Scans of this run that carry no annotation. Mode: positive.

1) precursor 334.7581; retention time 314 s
1) 112.086  13%
2) 114.090  100%
3) 116.070  11%
4) 134.071  20%
5) 142.086  45%
6) 171.149  13%
7) 213.160  8%
8) 244.213  13%
9) 247.155  11%
10) 326.245  7%

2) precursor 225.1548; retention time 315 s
1) 95.058  13%
2) 103.054  28%
3) 105.045  9%
4) 111.054  44%
5) 120.080  100%
6) 121.028  13%
7) 125.071  9%
8) 130.066  11%
9) 137.068  10%
10) 179.117  16%

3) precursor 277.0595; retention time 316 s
1) 104.015  23%
2) 114.000  19%
3) 118.064  31%
4) 132.011  100%
5) 145.076  19%
6) 191.086  52%
7) 192.093  77%
8) 202.078  19%
9) 203.086  19%
10) 220.088  85%

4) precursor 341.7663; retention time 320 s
1) 100.111  8%
2) 114.090  88%
3) 141.113  8%
4) 142.086  100%
5) 185.165  26%
6) 213.160  34%
7) 244.213  30%
8) 326.244  32%
9) 340.260  7%
10) 341.771  14%

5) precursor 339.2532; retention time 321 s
1) 100.111  12%
2) 112.086  10%
3) 114.091  88%
4) 141.113  8%
5) 142.086  100%
6) 185.165  27%
7) 213.160  35%
8) 227.178  10%
9) 244.213  30%
10) 326.244  31%

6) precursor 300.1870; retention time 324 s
1) 116.070  36%
2) 160.021  100%
3) 172.022  53%
4) 186.037  30%
5) 201.024  19%
6) 208.062  50%
7) 213.047  22%
8) 214.031  20%
9) 239.027  31%
10) 241.043  86%

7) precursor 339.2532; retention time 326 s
1) 100.111  16%
2) 112.086  14%
3) 114.091  86%
4) 142.086  100%
5) 143.089  8%
6) 185.165  22%
7) 213.159  33%
8) 227.177  9%
9) 244.213  26%
10) 326.244  32%

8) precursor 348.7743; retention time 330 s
1) 100.111  35%
2) 114.091  81%
3) 128.106  52%
4) 142.086  100%
5) 156.102  47%
6) 185.165  27%
7) 213.159  38%
8) 244.213  41%
9) 326.244  23%
10) 340.259  23%

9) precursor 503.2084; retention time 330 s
1) 130.064  10%
2) 183.092  11%
3) 184.076  45%
4) 185.079  5%
5) 188.071  6%
6) 229.097  100%
7) 230.100  12%
8) 257.092  3%
9) 283.144  4%
10) 503.213  5%

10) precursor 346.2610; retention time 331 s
1) 100.111  33%
2) 114.091  93%
3) 128.106  53%
4) 142.086  100%
5) 156.101  45%
6) 185.165  35%
7) 213.159  31%
8) 244.213  43%
9) 326.243  24%
10) 340.259  24%

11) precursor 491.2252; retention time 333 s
1) 104.052  6%
2) 116.069  26%
3) 120.080  7%
4) 201.106  3%
5) 206.099  6%
6) 213.123  100%
7) 214.127  9%
8) 229.098  5%
9) 251.122  10%
10) 252.124  4%

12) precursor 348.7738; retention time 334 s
1) 100.111  99%
2) 114.090  87%
3) 128.106  46%
4) 142.086  100%
5) 156.101  34%
6) 185.164  26%
7) 227.176  27%
8) 244.213  43%
9) 340.259  37%
10) 348.779  27%

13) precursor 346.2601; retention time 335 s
1) 100.111  100%
2) 114.090  93%
3) 128.106  40%
4) 142.086  95%
5) 156.102  31%
6) 185.165  25%
7) 213.159  27%
8) 227.177  28%
9) 244.213  38%
10) 340.259  34%

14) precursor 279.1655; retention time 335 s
1) 103.054  20%
2) 120.080  100%
3) 191.086  48%
4) 192.093  96%
5) 193.096  15%
6) 202.078  16%
7) 203.085  29%
8) 204.093  14%
9) 205.101  14%
10) 220.088  98%

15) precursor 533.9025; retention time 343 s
1) 116.069  58%
2) 213.124  100%
3) 229.096  16%
4) 245.129  20%
5) 257.149  43%
6) 306.100  18%
7) 309.177  22%
8) 360.192  40%
9) 391.306  33%
10) 533.907  57%

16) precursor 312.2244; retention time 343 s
1) 116.070  15%
2) 120.055  12%
3) 120.081  23%
4) 129.100  6%
5) 130.065  7%
6) 154.084  11%
7) 196.094  100%
8) 197.098  20%
9) 309.177  57%
10) 310.182  13%

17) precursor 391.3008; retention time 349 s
1) 112.086  30%
2) 114.091  44%
3) 142.086  100%
4) 196.133  17%
5) 213.160  25%
6) 220.168  33%
7) 225.171  23%
8) 276.710  38%
9) 326.244  58%
10) 333.252  25%

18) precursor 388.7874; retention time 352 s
1) 112.086  20%
2) 114.091  53%
3) 142.086  100%
4) 213.159  18%
5) 220.168  26%
6) 276.710  25%
7) 309.179  28%
8) 312.228  17%
9) 326.244  39%
10) 333.251  17%

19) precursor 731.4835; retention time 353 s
1) 132.101  6%
2) 173.129  38%
3) 174.132  5%
4) 201.123  53%
5) 202.126  5%
6) 245.186  100%
7) 246.189  13%
8) 314.207  29%
9) 445.301  46%
10) 446.305  10%

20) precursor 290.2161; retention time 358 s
1) 120.080  10%
2) 128.106  100%
3) 129.106  5%
4) 132.101  46%
5) 133.104  3%
6) 144.101  23%
7) 156.102  31%
8) 157.105  5%
9) 211.143  7%
10) 249.121  3%

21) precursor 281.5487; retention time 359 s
1) 95.085  4%
2) 115.086  6%
3) 129.102  26%
4) 192.094  18%
5) 203.086  6%
6) 205.101  14%
7) 220.089  100%
8) 221.092  16%
9) 235.112  17%
10) 263.109  6%

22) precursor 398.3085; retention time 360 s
1) 114.091  59%
2) 142.086  100%
3) 185.165  30%
4) 213.160  35%
5) 244.213  12%
6) 255.170  16%
7) 292.236  12%
8) 326.244  64%
9) 357.297  18%
10) 398.313  15%

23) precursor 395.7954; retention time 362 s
1) 114.091  61%
2) 142.086  100%
3) 185.165  32%
4) 213.160  37%
5) 244.213  12%
6) 255.170  16%
7) 292.237  12%
8) 326.244  70%
9) 340.260  12%
10) 357.297  17%

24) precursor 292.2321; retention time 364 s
1) 95.085  3%
2) 100.021  9%
3) 115.054  3%
4) 116.048  12%
5) 129.102  15%
6) 130.067  3%
7) 130.087  2%
8) 144.044  100%
9) 145.048  12%
10) 146.026  8%

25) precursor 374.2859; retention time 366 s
1) 95.085  2%
2) 129.101  14%
3) 257.198  5%
4) 294.893  5%
5) 295.227  3%
6) 368.286  11%
7) 368.952  5%
8) 370.288  10%
9) 370.958  6%
10) 374.290  100%

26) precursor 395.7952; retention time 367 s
1) 112.086  24%
2) 114.091  46%
3) 142.086  100%
4) 185.165  27%
5) 213.160  26%
6) 220.167  24%
7) 276.710  30%
8) 326.244  60%
9) 340.259  28%
10) 370.290  27%

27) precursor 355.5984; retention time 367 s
1) 95.084  27%
2) 116.070  36%
3) 120.078  28%
4) 129.102  100%
5) 205.100  32%
6) 257.196  34%
7) 294.892  49%
8) 344.263  32%
9) 349.937  73%
10) 350.269  64%

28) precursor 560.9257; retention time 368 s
1) 116.071  18%
2) 129.103  12%
3) 213.124  17%
4) 312.228  100%
5) 313.232  12%
6) 425.311  22%
7) 553.920  11%
8) 554.931  14%
9) 555.434  10%
10) 560.931  58%

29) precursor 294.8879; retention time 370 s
1) 109.100  17%
2) 116.067  15%
3) 129.102  100%
4) 138.055  21%
5) 144.045  19%
6) 205.101  15%
7) 212.117  41%
8) 220.090  34%
9) 221.097  22%
10) 249.090  21%

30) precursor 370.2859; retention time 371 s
1) 129.102  12%
2) 257.198  3%
3) 294.892  5%
4) 295.226  2%
5) 358.946  3%
6) 363.948  2%
7) 364.287  19%
8) 364.953  5%
9) 366.286  2%
10) 370.290  100%

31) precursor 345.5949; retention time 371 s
1) 107.084  4%
2) 115.086  4%
3) 116.068  8%
4) 129.101  13%
5) 134.027  7%
6) 154.084  4%
7) 230.079  40%
8) 231.082  7%
9) 254.198  5%
10) 343.163  100%

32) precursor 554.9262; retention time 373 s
1) 116.069  13%
2) 129.101  18%
3) 213.123  5%
4) 257.200  5%
5) 365.954  7%
6) 409.293  7%
7) 434.834  9%
8) 547.925  13%
9) 548.422  8%
10) 554.930  100%

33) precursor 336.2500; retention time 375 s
1) 129.102  100%
2) 130.085  52%
3) 147.113  54%
4) 171.149  71%
5) 185.164  40%
6) 199.144  48%
7) 260.196  42%
8) 327.921  73%
9) 328.254  43%
10) 333.928  48%

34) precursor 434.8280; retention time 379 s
1) 116.070  21%
2) 129.101  49%
3) 213.160  27%
4) 276.710  31%
5) 279.169  25%
6) 326.244  46%
7) 333.251  38%
8) 389.794  17%
9) 432.211  38%
10) 434.834  100%

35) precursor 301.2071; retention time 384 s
1) 129.101  15%
2) 130.064  6%
3) 132.101  16%
4) 134.957  5%
5) 142.122  100%
6) 143.125  7%
7) 158.060  5%
8) 170.119  11%
9) 174.055  5%
10) 259.087  6%

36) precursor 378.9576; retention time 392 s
1) 95.084  4%
2) 129.102  17%
3) 257.199  4%
4) 294.893  4%
5) 372.959  13%
6) 373.291  10%
7) 374.960  6%
8) 376.222  5%
9) 376.782  4%
10) 378.962  100%

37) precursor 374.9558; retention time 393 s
1) 95.084  10%
2) 101.106  10%
3) 109.099  7%
4) 112.075  6%
5) 129.102  100%
6) 130.105  8%
7) 195.148  6%
8) 205.133  6%
9) 222.160  8%
10) 257.197  16%

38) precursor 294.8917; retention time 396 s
1) 95.084  11%
2) 129.102  100%
3) 130.086  14%
4) 147.112  17%
5) 257.196  24%
6) 266.203  17%
7) 270.206  10%
8) 275.208  22%
9) 276.211  13%
10) 280.881  14%

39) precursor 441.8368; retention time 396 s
1) 129.101  21%
2) 173.129  14%
3) 185.165  10%
4) 201.122  12%
5) 213.123  18%
6) 213.159  10%
7) 245.185  16%
8) 326.244  60%
9) 432.836  20%
10) 441.841  100%

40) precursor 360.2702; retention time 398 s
1) 129.101  8%
2) 132.101  9%
3) 199.180  100%
4) 200.184  13%
5) 227.175  71%
6) 228.179  14%
7) 245.186  34%
8) 246.189  8%
9) 358.268  12%
10) 360.275  6%

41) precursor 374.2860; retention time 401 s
1) 115.086  7%
2) 129.102  24%
3) 257.199  8%
4) 290.221  9%
5) 368.287  14%
6) 368.956  10%
7) 369.285  6%
8) 369.773  8%
9) 370.288  9%
10) 374.290  100%

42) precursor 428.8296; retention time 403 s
1) 129.102  37%
2) 130.086  5%
3) 147.113  9%
4) 243.182  13%
5) 257.196  6%
6) 275.208  17%
7) 312.290  8%
8) 419.829  12%
9) 420.329  11%
10) 428.834  100%

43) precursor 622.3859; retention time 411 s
1) 116.069  21%
2) 120.080  30%
3) 147.113  12%
4) 213.124  100%
5) 214.127  18%
6) 233.165  31%
7) 275.173  14%
8) 388.256  29%
9) 492.318  25%
10) 622.394  99%

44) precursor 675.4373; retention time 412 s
1) 116.070  12%
2) 213.124  100%
3) 214.126  13%
4) 237.197  9%
5) 265.191  9%
6) 312.228  10%
7) 364.258  18%
8) 463.327  44%
9) 464.331  12%
10) 675.444  18%

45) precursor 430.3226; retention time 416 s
1) 129.102  50%
2) 130.064  10%
3) 130.086  58%
4) 147.112  100%
5) 148.116  8%
6) 159.093  14%
7) 170.060  10%
8) 256.228  48%
9) 284.223  8%
10) 430.327  51%

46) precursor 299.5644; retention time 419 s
1) 95.085  11%
2) 101.106  8%
3) 129.101  100%
4) 130.085  12%
5) 147.112  15%
6) 186.149  11%
7) 257.197  28%
8) 266.203  23%
9) 266.704  10%
10) 275.209  19%

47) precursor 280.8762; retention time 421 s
1) 95.084  9%
2) 115.085  12%
3) 129.102  41%
4) 192.093  11%
5) 203.086  6%
6) 205.101  21%
7) 220.088  100%
8) 221.092  16%
9) 235.112  16%
10) 257.196  18%

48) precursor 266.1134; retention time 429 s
1) 115.054  90%
2) 129.101  23%
3) 191.085  100%
4) 191.118  39%
5) 192.090  40%
6) 202.076  37%
7) 203.084  26%
8) 220.088  26%
9) 221.093  20%
10) 247.077  27%

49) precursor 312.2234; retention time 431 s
1) 95.083  8%
2) 96.080  9%
3) 105.069  7%
4) 114.090  11%
5) 115.085  6%
6) 129.102  34%
7) 136.973  10%
8) 171.149  100%
9) 172.153  15%
10) 199.143  12%

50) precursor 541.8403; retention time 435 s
1) 116.069  10%
2) 142.086  8%
3) 171.149  29%
4) 185.166  17%
5) 187.107  25%
6) 196.132  9%
7) 199.143  27%
8) 312.229  100%
9) 329.182  10%
10) 425.313  23%

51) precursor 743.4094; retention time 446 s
1) 197.128  100%
2) 225.123  82%
3) 245.187  29%
4) 427.218  28%
5) 455.214  29%
6) 469.303  32%
7) 471.245  83%
8) 499.240  50%
9) 612.322  28%
10) 743.415  25%

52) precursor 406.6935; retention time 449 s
1) 129.102  76%
2) 130.064  100%
3) 133.099  38%
4) 134.977  57%
5) 155.012  53%
6) 170.060  42%
7) 327.153  37%
8) 350.155  89%
9) 397.692  35%
10) 406.697  94%

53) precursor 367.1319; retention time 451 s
1) 100.111  5%
2) 114.091  3%
3) 129.102  6%
4) 195.063  30%
5) 210.147  3%
6) 281.100  48%
7) 282.102  6%
8) 326.243  3%
9) 340.260  3%
10) 367.136  100%

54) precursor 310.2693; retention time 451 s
1) 95.085  89%
2) 102.090  18%
3) 109.100  34%
4) 129.102  75%
5) 130.086  68%
6) 147.112  68%
7) 195.149  32%
8) 212.176  18%
9) 258.180  98%
10) 275.207  100%

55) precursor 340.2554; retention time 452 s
1) 100.111  100%
2) 101.114  15%
3) 115.053  9%
4) 129.101  7%
5) 134.956  14%
6) 162.092  10%
7) 199.180  8%
8) 221.095  8%
9) 249.090  7%
10) 321.123  7%

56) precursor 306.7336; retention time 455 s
1) 95.084  16%
2) 102.089  9%
3) 116.049  14%
4) 129.102  19%
5) 130.087  12%
6) 144.044  100%
7) 145.048  12%
8) 147.112  10%
9) 258.181  22%
10) 275.208  24%

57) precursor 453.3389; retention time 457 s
1) 100.111  100%
2) 129.102  10%
3) 185.165  14%
4) 196.133  24%
5) 199.180  12%
6) 210.149  37%
7) 213.159  10%
8) 227.176  11%
9) 340.260  45%
10) 453.344  23%

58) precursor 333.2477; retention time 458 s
1) 105.069  16%
2) 185.165  40%
3) 199.162  73%
4) 213.160  100%
5) 214.163  15%
6) 235.181  14%
7) 284.232  10%
8) 312.228  41%
9) 313.231  11%
10) 326.243  38%

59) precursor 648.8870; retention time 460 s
1) 187.108  31%
2) 298.212  85%
3) 299.216  26%
4) 300.193  27%
5) 328.187  100%
6) 329.184  60%
7) 411.296  51%
8) 412.302  23%
9) 427.255  67%
10) 442.267  22%

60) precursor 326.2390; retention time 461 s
1) 100.075  29%
2) 105.069  23%
3) 114.091  30%
4) 129.102  14%
5) 152.946  14%
6) 185.164  100%
7) 199.163  26%
8) 213.159  56%
9) 284.232  12%
10) 312.227  10%

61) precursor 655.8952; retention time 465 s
1) 142.086  7%
2) 171.149  10%
3) 196.133  15%
4) 199.144  20%
5) 213.160  8%
6) 312.228  100%
7) 313.231  12%
8) 326.244  7%
9) 425.312  45%
10) 538.395  12%

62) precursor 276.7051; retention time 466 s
1) 129.102  17%
2) 190.078  6%
3) 191.084  7%
4) 192.094  36%
5) 203.085  23%
6) 204.092  8%
7) 205.101  14%
8) 220.087  100%
9) 235.112  13%
10) 257.197  7%

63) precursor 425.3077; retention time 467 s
1) 114.091  20%
2) 129.101  19%
3) 142.086  14%
4) 171.150  75%
5) 196.133  77%
6) 199.144  41%
7) 213.159  22%
8) 227.177  16%
9) 312.228  100%
10) 425.310  47%

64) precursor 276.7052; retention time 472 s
1) 114.090  48%
2) 150.129  100%
3) 182.117  16%
4) 185.165  71%
5) 192.094  33%
6) 196.132  26%
7) 205.101  12%
8) 213.160  44%
9) 220.088  90%
10) 235.111  14%

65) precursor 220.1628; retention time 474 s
1) 105.069  100%
2) 114.090  25%
3) 122.095  20%
4) 150.014  11%
5) 150.130  17%
6) 178.078  20%
7) 191.085  41%
8) 192.093  25%
9) 203.086  14%
10) 207.031  12%

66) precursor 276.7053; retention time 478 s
1) 114.090  25%
2) 150.129  36%
3) 185.165  29%
4) 192.093  36%
5) 196.133  12%
6) 203.085  12%
7) 205.101  19%
8) 213.159  23%
9) 220.088  100%
10) 235.113  20%

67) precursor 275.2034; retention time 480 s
1) 107.010  21%
2) 114.090  100%
3) 142.086  23%
4) 150.129  80%
5) 181.102  23%
6) 185.164  74%
7) 196.136  30%
8) 197.127  38%
9) 213.160  24%
10) 221.089  22%

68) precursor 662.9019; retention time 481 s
1) 187.109  24%
2) 225.124  41%
3) 243.133  34%
4) 314.207  30%
5) 329.182  57%
6) 342.203  100%
7) 442.267  30%
8) 455.286  61%
9) 456.288  20%
10) 568.368  18%

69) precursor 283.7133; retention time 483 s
1) 129.102  13%
2) 191.085  45%
3) 192.093  82%
4) 202.077  12%
5) 203.085  30%
6) 204.092  16%
7) 205.099  16%
8) 220.088  77%
9) 221.092  12%
10) 228.232  100%

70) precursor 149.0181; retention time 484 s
1) 95.047  23%
2) 103.054  100%
3) 104.058  17%
4) 106.997  24%
5) 113.957  18%
6) 117.057  21%
7) 119.068  21%
8) 120.056  19%
9) 121.075  18%
10) 128.047  18%

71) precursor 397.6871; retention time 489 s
1) 100.111  22%
2) 130.064  100%
3) 131.067  13%
4) 181.028  20%
5) 321.112  15%
6) 341.149  41%
7) 341.652  22%
8) 349.116  14%
9) 388.688  13%
10) 397.691  62%

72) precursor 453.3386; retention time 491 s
1) 100.111  100%
2) 185.164  16%
3) 196.133  33%
4) 199.180  12%
5) 210.148  53%
6) 227.175  20%
7) 326.243  11%
8) 340.260  52%
9) 341.263  11%
10) 453.344  24%

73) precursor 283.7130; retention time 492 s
1) 100.111  22%
2) 129.101  15%
3) 157.138  11%
4) 192.093  40%
5) 203.086  17%
6) 204.093  6%
7) 205.101  14%
8) 220.088  100%
9) 221.093  20%
10) 235.112  18%

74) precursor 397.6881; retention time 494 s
1) 100.110  48%
2) 196.133  49%
3) 213.159  56%
4) 257.157  34%
5) 280.692  33%
6) 326.243  100%
7) 337.737  33%
8) 340.261  56%
9) 355.254  54%
10) 363.235  42%

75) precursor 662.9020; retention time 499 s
1) 129.102  47%
2) 187.107  58%
3) 328.223  35%
4) 329.182  88%
5) 356.218  100%
6) 370.235  31%
7) 442.265  35%
8) 455.289  98%
9) 469.303  29%
10) 659.863  23%

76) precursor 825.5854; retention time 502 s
1) 185.164  5%
2) 196.133  17%
3) 213.160  14%
4) 326.244  100%
5) 327.247  20%
6) 439.328  47%
7) 440.331  14%
8) 552.411  25%
9) 553.415  6%
10) 665.495  6%

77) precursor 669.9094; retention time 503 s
1) 213.159  11%
2) 253.155  14%
3) 326.244  100%
4) 327.246  17%
5) 329.181  23%
6) 342.241  11%
7) 370.234  26%
8) 439.328  47%
9) 469.301  13%
10) 552.411  15%

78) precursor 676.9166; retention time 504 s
1) 196.133  7%
2) 213.160  6%
3) 326.244  100%
4) 327.246  22%
5) 343.198  6%
6) 370.235  10%
7) 439.327  41%
8) 440.332  18%
9) 469.302  8%
10) 552.413  6%

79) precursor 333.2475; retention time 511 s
1) 114.091  31%
2) 142.086  36%
3) 150.129  37%
4) 185.165  21%
5) 196.133  29%
6) 213.159  27%
7) 220.168  100%
8) 276.710  38%
9) 326.244  91%
10) 327.247  18%

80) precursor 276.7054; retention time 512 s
1) 150.129  9%
2) 192.093  29%
3) 197.129  5%
4) 203.086  16%
5) 204.093  6%
6) 205.101  19%
7) 220.088  100%
8) 221.094  5%
9) 231.080  6%
10) 235.111  14%

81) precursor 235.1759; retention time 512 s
1) 97.025  14%
2) 105.069  100%
3) 130.063  12%
4) 147.061  12%
5) 149.077  15%
6) 158.089  14%
7) 191.087  58%
8) 192.093  17%
9) 208.141  14%
10) 223.201  13%

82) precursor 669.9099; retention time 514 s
1) 129.101  40%
2) 187.107  47%
3) 326.244  32%
4) 328.223  31%
5) 329.182  100%
6) 356.218  91%
7) 370.233  60%
8) 442.266  30%
9) 469.302  100%
10) 582.385  28%

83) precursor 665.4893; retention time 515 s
1) 129.101  62%
2) 187.108  67%
3) 239.139  39%
4) 298.175  25%
5) 328.222  28%
6) 329.181  100%
7) 356.218  62%
8) 370.235  60%
9) 442.265  33%
10) 469.302  44%

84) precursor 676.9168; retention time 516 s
1) 187.108  56%
2) 253.155  40%
3) 267.171  52%
4) 271.165  30%
5) 285.181  31%
6) 329.182  100%
7) 370.234  80%
8) 384.250  80%
9) 442.267  33%
10) 483.317  96%

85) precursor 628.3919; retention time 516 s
1) 232.129  90%
2) 253.156  59%
3) 267.172  36%
4) 271.165  27%
5) 298.177  20%
6) 342.238  38%
7) 345.212  36%
8) 370.232  100%
9) 384.250  50%
10) 483.316  75%

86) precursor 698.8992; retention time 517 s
1) 326.243  100%
2) 327.247  18%
3) 340.260  61%
4) 453.343  61%
5) 454.347  16%
6) 580.443  26%
7) 695.897  74%
8) 696.397  62%
9) 696.899  28%
10) 698.905  97%

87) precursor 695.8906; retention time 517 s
1) 201.124  11%
2) 326.243  30%
3) 340.260  17%
4) 453.342  15%
5) 483.317  7%
6) 580.444  7%
7) 691.898  11%
8) 692.400  9%
9) 692.898  6%
10) 695.897  100%

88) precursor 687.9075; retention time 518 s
1) 159.092  80%
2) 267.170  63%
3) 285.124  59%
4) 302.150  81%
5) 343.198  72%
6) 370.233  87%
7) 384.249  75%
8) 388.166  84%
9) 483.317  100%
10) 687.912  70%

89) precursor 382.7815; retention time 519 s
1) 114.090  21%
2) 129.103  38%
3) 130.066  22%
4) 142.085  21%
5) 185.164  29%
6) 213.159  19%
7) 220.169  70%
8) 276.710  23%
9) 303.101  21%
10) 326.243  100%

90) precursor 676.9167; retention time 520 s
1) 187.107  56%
2) 253.155  54%
3) 267.170  43%
4) 271.165  35%
5) 285.180  33%
6) 329.182  97%
7) 370.233  91%
8) 384.249  69%
9) 442.267  29%
10) 483.317  100%

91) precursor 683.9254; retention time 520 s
1) 159.091  79%
2) 285.123  57%
3) 302.150  100%
4) 317.149  49%
5) 360.171  32%
6) 370.233  34%
7) 388.165  92%
8) 419.122  29%
9) 428.128  25%
10) 574.244  40%

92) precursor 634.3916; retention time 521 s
1) 129.101  36%
2) 253.155  26%
3) 258.145  100%
4) 342.238  36%
5) 356.219  42%
6) 370.233  87%
7) 371.231  56%
8) 372.118  56%
9) 469.302  81%
10) 470.304  25%

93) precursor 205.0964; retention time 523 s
1) 115.054  12%
2) 127.053  47%
3) 128.061  26%
4) 155.060  65%
5) 165.070  17%
6) 178.078  32%
7) 189.070  38%
8) 190.077  52%
9) 202.078  70%
10) 203.085  100%

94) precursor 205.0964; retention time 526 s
1) 115.054  100%
2) 116.060  31%
3) 128.060  37%
4) 155.060  47%
5) 178.078  28%
6) 189.070  31%
7) 190.077  46%
8) 191.082  25%
9) 202.078  44%
10) 203.084  71%

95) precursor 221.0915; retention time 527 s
1) 105.035  15%
2) 113.963  41%
3) 115.053  100%
4) 116.059  15%
5) 118.922  13%
6) 144.055  11%
7) 149.023  11%
8) 191.086  50%
9) 193.099  16%
10) 202.079  38%

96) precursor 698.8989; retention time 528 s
1) 201.123  7%
2) 340.259  4%
3) 370.233  6%
4) 483.319  5%
5) 694.921  4%
6) 695.422  4%
7) 695.898  53%
8) 696.398  51%
9) 696.900  24%
10) 698.905  100%

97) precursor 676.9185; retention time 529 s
1) 129.101  24%
2) 187.107  29%
3) 253.155  20%
4) 329.182  62%
5) 342.238  33%
6) 370.234  100%
7) 371.236  23%
8) 442.266  22%
9) 483.317  66%
10) 484.320  21%

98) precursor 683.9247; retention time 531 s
1) 201.123  45%
2) 267.170  30%
3) 285.181  24%
4) 342.239  31%
5) 343.198  68%
6) 370.234  100%
7) 384.250  47%
8) 456.282  25%
9) 483.317  71%
10) 484.319  27%

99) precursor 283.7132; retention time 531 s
1) 191.085  58%
2) 192.093  96%
3) 193.097  16%
4) 202.078  29%
5) 203.085  31%
6) 204.091  14%
7) 205.100  17%
8) 219.080  19%
9) 220.088  100%
10) 221.091  20%

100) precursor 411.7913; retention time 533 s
1) 107.084  7%
2) 119.085  100%
3) 129.102  10%
4) 135.080  17%
5) 142.085  6%
6) 185.165  7%
7) 196.134  5%
8) 213.158  8%
9) 271.230  8%
10) 326.245  6%

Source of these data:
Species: Photorhabdus or Xenorhabdus
MS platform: impact
Preparation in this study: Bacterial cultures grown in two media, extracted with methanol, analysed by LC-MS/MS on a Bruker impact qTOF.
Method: Bruker impact qTOF LC-MS/MS
Extract: methanol
Material: bacterial culture extract
Study: PhotoXeno Thai screen
Tags: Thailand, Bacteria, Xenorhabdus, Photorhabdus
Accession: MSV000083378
